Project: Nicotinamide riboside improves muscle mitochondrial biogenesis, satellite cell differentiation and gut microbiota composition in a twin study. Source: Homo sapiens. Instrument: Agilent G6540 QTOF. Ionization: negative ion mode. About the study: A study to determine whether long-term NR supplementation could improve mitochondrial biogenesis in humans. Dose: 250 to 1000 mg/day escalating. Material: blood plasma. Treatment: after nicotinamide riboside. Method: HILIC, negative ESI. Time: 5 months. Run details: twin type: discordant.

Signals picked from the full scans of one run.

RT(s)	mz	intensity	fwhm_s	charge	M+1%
257	598.998	9.3e2	20	-	-
257	626.997	8.4e2	7	-	-
257	540.997	1.2e3	28	-	-
257	691.003	9.2e2	28	-	-
257	170.944	8.9e2	19	-	-
257	364.992	8.8e2	19	-	-
257	737.004	8.6e2	31	-	-
257	783.006	8.5e2	10	-	-
257	574.999	8.4e2	13	-	-
257	330.989	8.2e2	7	-	-
257	619.000	8.1e2	8	-	-
258	306.999	1.1e3	6	-	-
258	484.995	1.0e3	18	-	-
258	747.004	8.6e2	5	-	-
258	418.990	1.0e3	8	-	-
258	643.001	9.4e2	12	-	-
258	508.989	8.8e2	6	-	-
258	398.992	8.8e2	5	-	-
258	497.000	8.7e2	24	-	-
258	830.999	8.4e2	12	-	-
259	356.992	1.1e3	4	-	-
259	354.990	1.1e3	6	-	-
259	456.992	1.0e3	10	-	-
259	366.996	9.7e2	6	-	-
259	186.104	9.1e2	28	-	-
259	701.004	9.0e2	36	-	-
259	519.000	8.9e2	10	-	-
259	688.998	8.8e2	10	-	-
259	462.992	8.4e2	12	-	-
260	336.992	1.1e3	24	-	-
260	368.994	1.1e3	9	-	-
260	274.994	1.0e3	17	-	-
260	506.990	1.0e3	12	-	-
260	709.010	9.6e2	5	-	-
260	296.999	8.6e2	21	-	-
260	807.001	8.1e2	32	-	-
260	464.997	1.1e3	24	-	-
260	592.999	1.1e3	62	-	-
260	614.994	9.8e2	7	-	-
260	532.992	9.5e2	6	-	-
260	511.002	8.7e2	7	-	-
260	825.004	8.6e2	11	-	-
260	710.991	8.3e2	6	-	-
260	447.000	8.3e2	5	-	-
260	733.000	8.2e2	14	-	-
261	534.995	1.2e3	20	-	-
261	444.995	1.2e3	5	-	-
261	490.990	1.2e3	6	-	-
262	619.006	1.2e3	7	-	-
262	423.000	1.1e3	12	-	-
262	562.997	9.1e2	24	-	-
262	590.997	9.1e2	16	-	-
262	667.008	8.9e2	4	-	-
262	478.996	8.0e2	29	-	-
262	226.996	1.2e3	9	-	-
262	482.995	1.1e3	18	-	-
262	434.996	1.0e3	13	-	-
262	668.999	9.3e2	13	-	-
262	291.003	8.7e2	3	-	-
262	370.993	8.4e2	3	-	-
262	420.991	8.4e2	5	-	-
262	621.002	8.3e2	19	-	-
263	448.999	9.8e2	7	-	-
263	731.003	8.7e2	24	-	-
263	500.995	1.1e3	17	-	-
263	130.993	1.0e3	39	-	-
263	494.992	1.0e3	15	-	-
263	759.007	9.3e2	17	-	-
263	743.001	9.0e2	11	-	-
263	617.002	8.7e2	16	-	-
263	624.996	8.2e2	10	-	-
263	675.002	8.1e2	10	-	-
264	452.998	1.2e3	13	-	-
264	560.998	1.1e3	62	-	-
264	622.998	1.1e3	17	-	-
264	384.993	9.5e2	21	-	-
264	402.997	9.2e2	13	-	-
264	644.992	9.0e2	12	-	-
264	558.998	9.0e2	10	-	-
264	652.997	8.1e2	15	-	-
265	391.001	1.1e3	12	-	-
265	338.993	1.0e3	20	-	-
265	379.001	9.8e2	4	-	-
265	780.997	9.4e2	15	-	-
265	476.992	9.1e2	17	-	-
265	444.984	8.4e2	15	-	-
265	603.003	8.4e2	7	-	-
265	618.997	8.2e2	15	-	-
265	512.994	1.0e3	13	-	-
265	594.988	9.9e2	12	-	-
265	352.996	9.8e2	4	-	-
265	643.004	9.0e2	7	-	-
265	686.993	8.4e2	8	-	-
265	475.000	8.4e2	7	-	-
265	378.990	8.2e2	7	-	-
266	490.996	1.1e3	13	-	-
266	334.994	1.0e3	8	-	-
266	307.000	1.0e3	9	-	-
266	442.997	1.0e3	15	-	-
266	587.001	9.7e2	9	-	-
266	514.999	9.5e2	10	-	-
266	380.994	9.4e2	7	-	-
266	554.994	9.4e2	10	-	-
266	657.004	9.0e2	12	-	-
266	835.003	8.7e2	10	-	-
266	398.999	8.6e2	12	-	-
266	663.003	8.6e2	21	-	-
266	505.001	8.4e2	11	-	-
266	568.996	8.3e2	6	-	-
266	286.991	8.2e2	7	-	-
266	394.984	1.3e3	20	-	-
266	613.000	9.4e2	9	-	-
266	292.986	9.2e2	4	-	-
266	557.002	8.7e2	12	-	-
266	767.004	8.6e2	24	-	-
266	516.996	8.4e2	11	-	-
266	382.995	8.3e2	8	-	-
266	747.011	8.3e2	9	-	-
268	462.997	9.5e2	13	-	-
268	524.991	9.3e2	14	-	-
268	340.999	9.1e2	10	-	-
268	765.009	9.1e2	9	-	-
268	745.012	8.6e2	4	-	-
268	344.982	1.1e3	8	-	-
268	400.994	9.5e2	18	-	-
268	754.997	9.5e2	11	-	-
268	250.994	9.2e2	31	-	-
268	466.994	9.1e2	10	-	-
268	729.003	9.1e2	5	-	-
268	414.999	8.7e2	9	-	-
268	579.006	8.2e2	10	-	-
269	318.988	1.1e3	6	-	-
269	487.001	1.1e3	21	-	-
269	368.988	1.0e3	8	-	-
269	348.994	9.8e2	13	-	-
269	522.997	9.1e2	10	-	-
269	651.005	9.0e2	13	-	-
269	570.997	8.6e2	28	-	-
269	436.993	1.1e3	18	-	-
269	352.989	9.3e2	7	-	-
269	675.003	9.2e2	8	-	-
269	498.993	9.1e2	7	-	-
269	574.997	9.0e2	6	-	-
269	429.001	8.9e2	4	-	-
269	645.004	8.6e2	8	-	-
270	374.988	1.2e3	11	-	-
270	677.000	8.8e2	7	-	-
270	119.036	8.4e2	16	-	-
271	679.003	1.0e3	36	-	-
271	252.992	9.6e2	12	-	-
271	424.995	9.4e2	6	-	-
271	446.999	9.2e2	9	-	-
271	665.004	8.9e2	9	-	-
271	438.995	8.5e2	12	-	-
271	727.005	8.4e2	9	-	-
271	578.993	8.1e2	5	-	-
271	480.993	8.1e2	13	-	-
271	354.987	1.1e3	8	-	-
271	454.998	9.4e2	7	-	-
271	290.986	9.2e2	4	-	-
271	685.001	9.2e2	12	-	-
271	773.011	8.9e2	4	-	-
271	573.000	8.4e2	10	-	-
271	688.990	8.3e2	3	-	-
271	518.994	8.1e2	6	-	-
272	588.996	1.0e3	9	-	-
272	280.989	9.9e2	18	-	-
272	549.002	9.5e2	9	-	-
272	631.005	9.4e2	9	-	-
272	388.994	9.0e2	9	-	-
272	566.999	8.9e2	17	-	-
272	687.001	8.7e2	9	-	-
272	334.994	8.5e2	5	-	-
272	226.994	8.5e2	6	-	-
272	256.990	8.2e2	11	-	-
272	428.989	8.1e2	6	-	-
273	521.000	9.4e2	13	-	-
273	542.999	9.2e2	21	-	-
273	580.994	9.1e2	9	-	-
273	449.000	9.1e2	9	-	-
273	322.995	8.2e2	17	-	-
273	859.006	8.2e2	5	-	-
273	647.000	9.3e2	8	-	-
273	568.999	9.2e2	3	-	-
273	699.007	8.5e2	3	-	-
279	1540.721	9.0e2	5	-	-
280	1336.759	1.1e3	9	1	37
280	894.841	1.1e3	10	-	-
280	1302.768	9.6e2	8	-	-
280	1098.804	9.5e2	9	-	-
280	1472.733	9.4e2	6	-	-
281	1166.787	1.0e3	9	-	-
282	1404.743	1.1e3	9	-	-
282	436.989	8.1e2	6	-	-
283	962.828	9.7e2	8	-	-
283	396.997	8.8e2	10	-	-
284	314.991	9.1e2	28	-	-
285	338.993	9.9e2	7	-	-
285	374.989	9.6e2	9	-	-
285	344.989	8.2e2	6	-	-
